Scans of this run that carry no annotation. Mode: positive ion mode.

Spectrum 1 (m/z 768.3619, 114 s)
Large [> 40 %]: [612.2787 768.3628]
Medium [10–40 %]: [126.0531 177.0599 207.0730 212.1006 299.1357 354.1570 413.1474 413.9798 465.2538 515.2274 567.0077 621.3130]

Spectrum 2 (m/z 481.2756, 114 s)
Large [> 40 %]: [116.0713 229.1546]
Medium [10–40 %]: [117.0712 230.1549]
Small [≤ 10 %]: [86.0925 110.0685 157.0733 180.1119 234.1348 244.1355 248.1051 316.1264 423.1664 468.2375]

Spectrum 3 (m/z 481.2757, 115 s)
Large [> 40 %]: [229.1537]
Medium [10–40 %]: [116.0714 327.1679]
Small [≤ 10 %]: [86.1011 129.1045 170.0464 204.1182 228.9879 230.1536 239.1497 358.0940 402.1631 462.1992 479.1314]

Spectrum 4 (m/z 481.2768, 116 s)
Large [> 40 %]: [116.0702 229.1547]
Medium [10–40 %]: [230.1573]
Small [≤ 10 %]: [86.0973 87.0970 126.0611 136.0743 155.0753 164.0416 188.0696 230.1173 231.1626 244.0598 291.1338]

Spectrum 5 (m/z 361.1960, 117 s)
Large [> 40 %]: [200.1281 307.1685 325.1764 361.1993]
Medium [10–40 %]: [86.0974 150.0883 182.1171 196.0977 201.1273 247.1294 295.1649 343.1892 344.1853 359.1769]

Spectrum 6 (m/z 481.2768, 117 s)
Large [> 40 %]: [229.1553]
Medium [10–40 %]: [116.0705 230.1595]
Small [≤ 10 %]: [86.0978 121.0996 162.0556 204.0913 215.0993 231.1609 251.0852 323.9515 356.7133 450.1723 479.1668]

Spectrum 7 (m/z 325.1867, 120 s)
Large [> 40 %]: [325.1880]
Medium [10–40 %]: [137.0628 181.0471 183.1524 211.1433 213.1233 236.1290 291.1381 305.1590 323.1535]
Small [≤ 10 %]: [81.0032 117.0970 306.1502 307.0772]

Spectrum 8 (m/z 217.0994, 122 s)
Large [> 40 %]: [144.0827 217.1003]
Small [≤ 10 %]: [104.0696 122.0579 127.0515 130.0659 134.0401 145.0925 154.1222 182.0544 187.0872 193.1280 195.0253 201.1283]

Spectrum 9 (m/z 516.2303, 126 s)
Large [> 40 %]: [314.1713 401.1648]
Medium [10–40 %]: [116.0698 171.1139 171.1491 175.1069 201.1229 217.1171 302.0960 303.1015 399.2199 402.1733 403.2238 514.2892]

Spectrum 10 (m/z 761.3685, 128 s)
Large [> 40 %]: [433.1944 761.3673]
Medium [10–40 %]: [184.1115 187.1420 195.0795 213.0877 217.0946 300.1173 327.1300 329.1846]
Small [≤ 10 %]: [185.0917 314.1268 530.2181 548.2239]

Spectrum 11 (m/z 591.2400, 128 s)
Large [> 40 %]: [230.1155]
Medium [10–40 %]: [157.0983 231.1118 247.1052 589.2742 591.2316]
Small [≤ 10 %]: [118.0174 136.0780 169.0771 185.0882 275.1100 317.1456 573.2240 588.2467]

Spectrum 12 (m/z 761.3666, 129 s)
Large [> 40 %]: [433.1967 761.3687]
Medium [10–40 %]: [185.0913 187.1458 215.1382 314.1320 329.1847 434.1939 547.2391]
Small [≤ 10 %]: [195.0790 213.0827 221.1119 415.1856 428.1680]

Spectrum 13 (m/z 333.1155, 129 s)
Large [> 40 %]: [333.1140]
Small [≤ 10 %]: [84.0808 116.0720 144.0797 156.0774 158.0959 175.1072 187.1445 217.1404 242.1077 245.1317 267.1448 279.1427 331.1467]

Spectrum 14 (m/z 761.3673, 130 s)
Large [> 40 %]: [187.1440 433.1928 761.3676]
Medium [10–40 %]: [213.0869 314.1373 318.1316 329.1819 372.2263 415.1928 434.2052 512.2031 529.2084 547.2363 671.2888]

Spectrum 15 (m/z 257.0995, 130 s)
Large [> 40 %]: [257.0991]
Medium [10–40 %]: [84.0807 129.1049 239.1542]
Small [≤ 10 %]: [105.0723 123.0946 147.0677 170.0638 185.1099 215.1214 223.1279 228.0373 229.0741 247.0627]

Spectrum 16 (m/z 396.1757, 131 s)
Large [> 40 %]: [251.1026]
Medium [10–40 %]: [136.0766 252.1062 279.1009 394.1726]
Small [≤ 10 %]: [118.0881 120.0817 146.0651 160.0752 189.0769 206.0863 216.0614 281.1246 360.1499]

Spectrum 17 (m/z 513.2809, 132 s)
Large [> 40 %]: [231.1128]
Medium [10–40 %]: [158.0967 188.0716 214.0870 232.1160 283.1760]
Small [≤ 10 %]: [89.0590 130.0656 143.0713 146.0586 159.1016 168.0823 215.0907 284.1806]

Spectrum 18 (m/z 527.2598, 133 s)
Large [> 40 %]: [231.1134]
Medium [10–40 %]: [158.0969 214.0860 232.1167 245.1864]
Small [≤ 10 %]: [86.0968 130.0656 133.0859 159.0997 167.0734 168.0805 188.0712 246.1892 297.1532]

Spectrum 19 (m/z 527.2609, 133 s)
Large [> 40 %]: [158.0973 231.1140]
Medium [10–40 %]: [188.0708 214.0874 232.1150]
Small [≤ 10 %]: [130.0649 143.0723 144.0812 154.0663 159.0969 167.0739 168.0830 245.1868 297.1525]

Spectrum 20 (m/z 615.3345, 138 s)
Large [> 40 %]: [173.1282 199.1073 314.1684 615.3354]
Medium [10–40 %]: [171.1111 200.1101 201.1242 212.0667 215.1386 296.1642 398.1322 415.2162 497.2019 500.2680]

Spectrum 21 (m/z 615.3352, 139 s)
Large [> 40 %]: [199.1072 314.1722 615.3377]
Medium [10–40 %]: [116.0706 171.1125 173.1281 201.1242 217.1178 300.1510 415.2191 497.1913 500.2731]
Small [≤ 10 %]: [227.1037 612.2514]

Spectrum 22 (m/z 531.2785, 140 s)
Large [> 40 %]: [201.1237 229.1174 286.1408 385.2102 531.2748]
Medium [10–40 %]: [141.1036 147.0803 156.1003 157.0984 202.1249 263.1407 287.1469 357.2199 456.2386]

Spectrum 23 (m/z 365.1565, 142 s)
Large [> 40 %]: [363.1635 365.1575]
Small [≤ 10 %]: [207.0543 305.1546 306.1657 346.1674]

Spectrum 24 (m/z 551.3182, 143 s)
Large [> 40 %]: [225.1235]
Medium [10–40 %]: [136.1118 226.1283]
Small [≤ 10 %]: [153.1400 162.0912 181.1348 227.1247 327.2000 551.3208]

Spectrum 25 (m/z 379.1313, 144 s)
Large [> 40 %]: [377.1406 379.1329]
Medium [10–40 %]: [319.1354]
Small [≤ 10 %]: [86.0969 163.0263 176.0731 179.0563 207.0542 233.0691 249.0400 277.0799 341.2022 358.1157 377.1840]

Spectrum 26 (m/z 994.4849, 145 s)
Large [> 40 %]: [486.2202 994.4865]
Medium [10–40 %]: [195.1141 294.1839 389.1629 487.2210 509.2701 779.4010]
Small [≤ 10 %]: [266.1858 292.1200 371.1944 488.2340 664.3605 780.4050]

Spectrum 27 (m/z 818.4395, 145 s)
Large [> 40 %]: [371.1935 818.4387]
Medium [10–40 %]: [155.0803 195.1128 252.1319 274.1420 294.1820 448.2538 664.3674]
Small [≤ 10 %]: [349.1954 372.1950 420.2645 449.2597 816.4310]

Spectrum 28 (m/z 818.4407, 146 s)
Large [> 40 %]: [371.1939 818.4387]
Medium [10–40 %]: [155.0810 195.1120 217.1156 252.1352 274.1393 349.1902 372.1935 448.2564 664.3638]
Small [≤ 10 %]: [199.1094 314.1722 391.2370]

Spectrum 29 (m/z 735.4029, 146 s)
Large [> 40 %]: [371.1917 735.4034]
Medium [10–40 %]: [141.1018 169.0978 195.1134 266.1496 274.1425 294.1862 314.1678 372.1978 607.3367 664.3541]
Small [≤ 10 %]: [365.2150 422.2356]

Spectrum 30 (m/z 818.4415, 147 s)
Large [> 40 %]: [371.1955 818.4417]
Medium [10–40 %]: [155.0836 171.1109 217.1191 252.1374 266.1874 274.1429 314.1695 349.1833 372.1963 448.2570 664.3655 665.3632]

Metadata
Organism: Homo sapiens
Mass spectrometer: maXis
Study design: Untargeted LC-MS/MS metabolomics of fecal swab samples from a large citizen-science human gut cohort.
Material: feces
Clinical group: unhealthy (not otherwise specified)
Extract: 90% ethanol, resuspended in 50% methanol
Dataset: AmericanGut3K dataset
Repository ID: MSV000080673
